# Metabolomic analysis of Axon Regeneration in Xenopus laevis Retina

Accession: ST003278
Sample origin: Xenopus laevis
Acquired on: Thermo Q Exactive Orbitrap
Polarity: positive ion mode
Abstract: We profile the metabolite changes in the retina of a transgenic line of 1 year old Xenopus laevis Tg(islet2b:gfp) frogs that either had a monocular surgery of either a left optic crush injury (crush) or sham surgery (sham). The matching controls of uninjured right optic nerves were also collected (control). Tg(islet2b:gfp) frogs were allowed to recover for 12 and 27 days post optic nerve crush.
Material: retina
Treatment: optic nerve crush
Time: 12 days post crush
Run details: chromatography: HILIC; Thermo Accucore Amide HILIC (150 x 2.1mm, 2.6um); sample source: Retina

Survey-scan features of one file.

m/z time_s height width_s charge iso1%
80.0500 248 3.5e5 66 - -
99.0919 248 1.3e5 19 - -
572.2870 249 8.9e5 16 - -
269.0873 249 8.5e5 27 - -
182.1284 249 3.4e5 15 - -
159.1125 249 1.8e5 13 - -
159.1570 249 1.8e5 12 - -
143.1176 249 1.7e5 54 - -
167.1175 249 1.6e5 28 - -
247.2091 249 1.6e5 22 - -
161.0917 249 1.1e5 16 - -
172.1692 249 1.1e5 13 - -
570.2573 249 1.1e5 15 - -
206.1746 249 9.8e4 23 - -
184.1441 249 9.4e4 23 - -
662.3282 249 9.4e4 9 - -
85.0672 249 8.0e4 12 - -
166.1223 249 7.6e4 47 - -
252.1435 249 7.6e4 18 - -
172.1328 249 7.1e4 67 - -
94.0654 250 3.8e5 42 - -
79.0296 250 1.8e5 128 - -
233.1741 250 1.5e5 25 - -
570.3044 250 1.2e5 13 - -
548.2967 250 8.1e4 20 - -
254.1591 251 6.4e5 19 1 13
67.0297 251 1.5e5 55 - -
87.0557 251 1.2e5 40 - -
572.2970 252 6.1e5 15 1 35
168.1128 252 4.5e5 39 1 11
141.1019 252 4.3e5 22 - -
524.2969 252 3.7e5 13 1 34
210.1093 252 3.2e5 8 - -
170.1284 252 2.5e5 18 - -
544.2654 252 2.4e5 18 1 26
83.0565 252 2.4e5 7 - -
546.2811 252 2.4e5 16 - -
615.3388 252 1.7e5 18 1 48
600.3757 252 1.7e5 13 - -
317.2790 252 1.4e5 13 - -
202.1752 252 1.3e5 8 - -
127.0865 252 1.3e5 31 - -
522.2814 252 1.2e5 12 - -
574.3126 252 1.2e5 15 - -
592.2628 252 1.1e5 14 - -
178.1434 252 9.5e4 15 - -
628.3970 252 9.3e4 13 - -
70.0657 252 9.1e4 70 - -
204.1840 252 8.5e4 12 - -
126.0912 252 7.9e4 36 - -
246.1693 253 5.9e5 5 1 14
224.1752 253 1.2e5 35 - -
602.3913 253 9.6e4 16 - -
295.1281 254 8.4e5 14 1 14
296.2092 254 4.3e5 6 1 15
115.0866 254 4.0e5 37 - -
153.1019 254 2.4e5 13 - -
160.1328 254 1.7e5 20 - -
573.2899 254 1.5e5 16 - -
496.2659 254 1.2e5 14 - -
183.1125 254 9.5e4 14 - -
218.1858 254 8.8e4 13 - -
83.0564 255 2.1e5 5 - -
158.1172 255 1.6e5 27 - -
202.1746 255 1.1e5 13 - -
578.3912 255 8.1e4 16 - -
628.3341 255 7.6e4 16 - -
85.0675 255 7.6e4 50 - -
570.3000 255 7.1e4 10 - -
86.0968 256 8.2e5 18 - -
580.4070 256 6.4e5 15 1 29
554.3915 256 5.0e5 13 1 32
552.3757 256 4.0e5 10 1 30
338.1487 256 2.7e5 27 - -
568.3568 256 1.4e5 13 - -
746.6037 256 1.1e5 8 - -
313.3203 256 9.4e4 13 - -
412.2084 257 1.0e6 4 - -
542.2865 257 1.0e6 4 1 31
422.1926 257 9.6e5 4 - -
100.0872 257 9.3e5 28 - -
462.2238 257 9.3e5 4 - -
502.2551 257 8.9e5 4 - -
332.3302 257 8.8e5 8 1 28
732.5520 257 8.0e5 9 1 40
256.2992 257 7.6e5 5 1 15
760.5835 257 7.3e5 8 1 54
806.5676 257 6.6e5 9 1 52
382.1614 257 6.4e5 4 - -
304.2990 257 5.8e5 5 1 22
298.3096 257 4.1e5 8 1 25
834.5990 257 3.3e5 8 1 48
248.2214 257 3.2e5 5 - -
342.1303 257 3.1e5 4 - -
146.1172 257 3.1e5 8 - -
199.0007 257 2.8e5 16 - -
758.5677 257 2.8e5 8 1 39
154.0720 257 2.8e5 12 - -
500.2394 257 2.8e5 4 - -
300.3253 257 2.6e5 9 1 22
